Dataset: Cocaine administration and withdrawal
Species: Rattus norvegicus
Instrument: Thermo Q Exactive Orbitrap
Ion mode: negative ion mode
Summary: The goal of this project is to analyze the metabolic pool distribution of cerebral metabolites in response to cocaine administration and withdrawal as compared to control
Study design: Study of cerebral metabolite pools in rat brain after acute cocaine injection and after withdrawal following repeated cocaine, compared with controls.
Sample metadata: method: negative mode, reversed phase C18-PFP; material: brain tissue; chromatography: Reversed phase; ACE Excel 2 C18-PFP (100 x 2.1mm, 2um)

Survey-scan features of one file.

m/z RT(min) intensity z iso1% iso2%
374.3 4.99 7.4e3 - - -
432.3 4.99 7.0e3 - - -
583.5 4.99 6.0e3 - - -
603.5 4.99 5.7e3 - - -
464.4 5.00 3.0e4 1 29 -
195.1 5.00 2.7e4 - - -
466.7 5.00 1.6e4 - - -
894.2 5.00 1.3e4 - - -
484.8 5.00 9.8e3 - - -
869.5 5.00 9.0e3 - - -
845.3 5.00 8.5e3 - - -
550.7 5.00 8.3e3 - - -
902.5 5.00 6.6e3 - - -
507.1 5.00 6.1e3 - - -
868.3 5.00 6.0e3 - - -
758.0 5.00 2.8e4 - - -
803.4 5.00 2.3e4 - - -
846.5 5.00 2.2e4 - - -
343.4 5.00 2.2e4 - - -
877.0 5.00 1.6e4 1 57 -
833.6 5.00 1.6e4 - - -
805.4 5.00 1.3e4 1 35 -
802.7 5.00 9.3e3 - - -
847.8 5.00 8.1e3 - - -
375.2 5.00 6.9e3 - - -
437.2 5.00 6.4e3 - - -
927.7 5.00 6.3e3 - - -
444.4 5.01 1.8e4 - - -
786.5 5.01 9.8e3 1 60 -
499.2 5.01 8.5e3 - - -
873.6 5.01 7.8e3 - - -
510.1 5.01 6.2e3 - - -
891.3 5.01 6.1e3 - - -
835.3 5.01 5.7e3 - - -
257.2 5.02 3.1e4 1 18 -
815.5 5.02 3.0e4 1 65 23
292.1 5.02 2.9e4 - - -
453.2 5.02 2.1e4 - - -
239.1 5.02 1.8e4 - - -
915.1 5.02 1.8e4 1 48 -
